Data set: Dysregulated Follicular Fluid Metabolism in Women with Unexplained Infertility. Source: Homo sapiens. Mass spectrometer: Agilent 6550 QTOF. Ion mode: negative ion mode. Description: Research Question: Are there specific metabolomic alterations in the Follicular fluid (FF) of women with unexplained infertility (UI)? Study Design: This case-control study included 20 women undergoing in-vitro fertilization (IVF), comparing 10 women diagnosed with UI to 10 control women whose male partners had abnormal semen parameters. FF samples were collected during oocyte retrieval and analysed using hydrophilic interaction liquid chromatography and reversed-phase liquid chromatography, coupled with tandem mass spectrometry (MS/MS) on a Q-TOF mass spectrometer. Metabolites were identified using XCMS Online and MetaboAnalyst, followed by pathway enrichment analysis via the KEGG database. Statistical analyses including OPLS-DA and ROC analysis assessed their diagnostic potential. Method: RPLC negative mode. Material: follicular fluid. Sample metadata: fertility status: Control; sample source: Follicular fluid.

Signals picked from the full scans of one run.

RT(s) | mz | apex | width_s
1276 | 186.8720 | 5.0e2 | 22
1276 | 125.8715 | 3.8e2 | 8
1277 | 135.8927 | 5.9e2 | 43
1277 | 331.9186 | 5.3e2 | 13
1277 | 198.9497 | 4.7e2 | 5
1279 | 144.9440 | 3.2e2 | 5
1280 | 180.9871 | 6.7e2 | 23
1280 | 230.9011 | 5.8e2 | 59
1280 | 160.9137 | 5.8e2 | 24
1280 | 210.9294 | 5.7e2 | 38
1280 | 264.9887 | 5.1e2 | 11
1281 | 155.8621 | 1.0e3 | 9
1281 | 256.7656 | 6.2e2 | 72
1281 | 280.9825 | 5.4e2 | 17
1281 | 272.9053 | 4.4e2 | 18
1281 | 180.8563 | 3.5e2 | 20
1281 | 179.8412 | 3.0e2 | 7
1281 | 126.9018 | 2.8e2 | 15
1282 | 258.8185 | 6.3e2 | 16
1282 | 252.9419 | 5.4e2 | 44
1282 | 258.9193 | 3.3e2 | 13
1282 | 178.8586 | 3.0e2 | 11
1284 | 164.9252 | 5.1e2 | 41
1285 | 232.9220 | 1.0e3 | 23
1285 | 170.9873 | 6.0e2 | 34
1285 | 242.9848 | 4.2e2 | 32
1285 | 133.8855 | 3.9e2 | 25
1286 | 154.9886 | 4.8e2 | 18
1286 | 218.9288 | 4.6e2 | 31
1286 | 311.8808 | 3.3e2 | 13
1286 | 270.7953 | 2.5e2 | 17
1287 | 110.9071 | 5.7e2 | 15
1287 | 125.8712 | 4.7e2 | 11
1287 | 228.8571 | 3.5e2 | 30
1291 | 152.8812 | 7.3e2 | 40
1291 | 331.9172 | 5.1e2 | 43
1291 | 112.9039 | 4.7e2 | 10
1291 | 408.8981 | 4.0e2 | 29
1292 | 154.9490 | 7.8e2 | 49
1292 | 202.8006 | 4.2e2 | 6
1292 | 168.9487 | 4.1e2 | 10
1292 | 204.8238 | 4.1e2 | 32
1292 | 266.9837 | 3.2e2 | 17
1293 | 136.8637 | 6.6e2 | 10
1293 | 144.9456 | 3.1e2 | 10
1295 | 160.9145 | 5.8e2 | 19
1295 | 176.9137 | 4.3e2 | 11
1297 | 230.9840 | 4.6e2 | 9
1300 | 192.9877 | 5.8e2 | 37
1300 | 190.8892 | 5.0e2 | 22
1300 | 163.0000 | 3.8e2 | 11
1302 | 208.9020 | 9.5e2 | 75
1302 | 198.9522 | 8.8e2 | 15
1302 | 117.9267 | 3.2e2 | 13
1302 | 260.7831 | 3.2e2 | 9
1303 | 208.9319 | 1.4e3 | 114
1303 | 210.9284 | 9.1e2 | 10
1304 | 272.9047 | 5.6e2 | 21
1304 | 407.8986 | 4.5e2 | 42
1304 | 286.9113 | 4.0e2 | 9
1304 | 216.9899 | 3.3e2 | 8
1305 | 220.8392 | 4.1e2 | 14
1306 | 165.8358 | 6.3e2 | 78
1306 | 194.9279 | 5.4e2 | 29
1306 | 168.9460 | 4.9e2 | 23
1306 | 184.9496 | 4.1e2 | 11
1306 | 220.9846 | 3.9e2 | 23
1306 | 126.9018 | 3.5e2 | 22
1307 | 118.0286 | 6.1e2 | 44
1307 | 218.9863 | 4.7e2 | 28
1308 | 157.9046 | 5.2e2 | 23
1309 | 168.8328 | 9.2e2 | 40
1309 | 170.8295 | 7.9e2 | 8
1309 | 179.8402 | 5.9e2 | 40
1309 | 154.9922 | 3.9e2 | 11
1310 | 171.0171 | 6.2e2 | 7
1312 | 115.9190 | 5.2e2 | 88
1312 | 112.9052 | 4.6e2 | 10
1312 | 268.9108 | 4.5e2 | 42
1313 | 232.9200 | 1.0e3 | 9
1313 | 220.9268 | 7.0e2 | 10
1313 | 175.8376 | 5.9e2 | 61
1313 | 218.9303 | 4.7e2 | 15
1313 | 130.9912 | 4.6e2 | 40
1314 | 264.7819 | 4.3e2 | 10
1315 | 180.9867 | 5.3e2 | 17
1315 | 138.9171 | 4.9e2 | 10
1315 | 348.8785 | 4.2e2 | 15
1316 | 166.9921 | 2.9e2 | 12
1317 | 261.8131 | 3.4e2 | 12
1318 | 192.8850 | 5.6e2 | 5
1319 | 136.8626 | 6.0e2 | 17
1319 | 192.9847 | 4.9e2 | 10
1321 | 160.9123 | 5.9e2 | 14
1321 | 198.9507 | 5.7e2 | 18
1321 | 310.8809 | 5.1e2 | 10
1321 | 216.9899 | 4.6e2 | 12
1321 | 292.9841 | 2.8e2 | 11
1323 | 210.9292 | 7.8e2 | 27
1323 | 310.9111 | 3.5e2 | 16
1324 | 408.8960 | 5.3e2 | 14
1324 | 157.9072 | 5.0e2 | 14
1325 | 230.9859 | 6.3e2 | 35
1325 | 264.7793 | 5.5e2 | 44
1325 | 268.7993 | 4.4e2 | 13
1325 | 154.9922 | 3.3e2 | 9
1327 | 152.8773 | 5.5e2 | 6
1327 | 190.8896 | 5.4e2 | 24
1327 | 125.8719 | 4.9e2 | 29
1327 | 268.9127 | 4.7e2 | 21
1328 | 170.8320 | 1.1e3 | 161
1328 | 270.9048 | 8.2e2 | 22
1328 | 332.9112 | 3.4e2 | 8
1328 | 204.8230 | 3.3e2 | 30
1328 | 202.8009 | 3.1e2 | 11
1329 | 112.9034 | 4.1e2 | 35
1329 | 248.9957 | 3.0e2 | 5
1330 | 312.8770 | 7.3e2 | 10
1331 | 272.9043 | 4.9e2 | 45
1332 | 223.8353 | 9.1e2 | 34
1332 | 262.7819 | 6.8e2 | 42
1332 | 256.7650 | 6.2e2 | 57
1332 | 168.9486 | 5.8e2 | 20
1334 | 254.9342 | 5.5e2 | 9
1335 | 192.9881 | 5.4e2 | 62
1335 | 176.9168 | 5.3e2 | 25
1335 | 136.8648 | 5.3e2 | 12
1335 | 216.9861 | 3.5e2 | 13
1335 | 258.9196 | 3.3e2 | 9
1336 | 198.9524 | 6.2e2 | 26
1336 | 210.9322 | 5.1e2 | 9
1337 | 154.9500 | 7.5e2 | 11
1337 | 212.8929 | 4.2e2 | 19
1337 | 162.9987 | 3.9e2 | 24
1338 | 173.8393 | 7.9e2 | 17
1338 | 162.0172 | 6.6e2 | 98
1338 | 218.9842 | 4.5e2 | 9
1339 | 268.9060 | 4.5e2 | 7
1339 | 177.8383 | 4.2e2 | 8
1340 | 266.9871 | 4.9e2 | 10
1340 | 220.9830 | 4.5e2 | 18
1340 | 157.9034 | 3.1e2 | 11
1341 | 254.7679 | 4.2e2 | 16
1342 | 223.8371 | 1.0e3 | 75
1342 | 332.9167 | 5.6e2 | 13
1342 | 218.9286 | 5.2e2 | 55
1342 | 331.9189 | 5.1e2 | 36
1342 | 170.9444 | 4.9e2 | 6
1342 | 297.8228 | 3.2e2 | 11
1343 | 230.8994 | 4.6e2 | 30
1343 | 311.8810 | 3.7e2 | 25
1345 | 155.9090 | 6.2e2 | 65
1345 | 258.8176 | 5.5e2 | 43
1345 | 214.9239 | 4.4e2 | 12
1345 | 236.9955 | 3.5e2 | 15
1345 | 137.0235 | 2.6e2 | 7
1346 | 253.8243 | 5.3e2 | 67
1347 | 346.8845 | 9.4e2 | 10
1347 | 134.9162 | 6.8e2 | 38
1347 | 136.8614 | 5.2e2 | 11
1347 | 122.8925 | 4.1e2 | 12
1348 | 332.9119 | 3.5e2 | 7
1348 | 133.8852 | 3.2e2 | 8
1349 | 115.9193 | 5.7e2 | 35
1349 | 141.8679 | 4.1e2 | 9
1350 | 222.8406 | 5.2e2 | 48
1350 | 280.9831 | 4.7e2 | 13
1351 | 228.9892 | 5.7e2 | 20
1351 | 202.8006 | 4.0e2 | 21
1352 | 218.9855 | 3.5e2 | 12
1353 | 158.8912 | 8.7e2 | 81
1354 | 217.8474 | 6.0e2 | 29
1354 | 258.7622 | 4.5e2 | 77
1354 | 216.9201 | 3.2e2 | 16
1356 | 220.9253 | 5.7e2 | 40
1356 | 252.9413 | 4.5e2 | 33
1357 | 216.9892 | 4.1e2 | 15
1357 | 232.9842 | 3.1e2 | 10
1359 | 212.8903 | 4.2e2 | 7
1359 | 122.8900 | 3.3e2 | 12
1361 | 202.9598 | 3.7e2 | 8
1361 | 184.9483 | 3.7e2 | 11
1362 | 154.9475 | 8.3e2 | 27
1365 | 179.8372 | 3.8e2 | 12
1369 | 262.7776 | 5.5e2 | 6
1370 | 268.9109 | 6.1e2 | 23
1370 | 118.0293 | 3.6e2 | 8
1370 | 268.9847 | 3.1e2 | 12
1371 | 130.9910 | 4.5e2 | 17
1372 | 218.9293 | 5.5e2 | 7
1373 | 160.9119 | 5.3e2 | 12
1376 | 154.9915 | 3.1e2 | 9
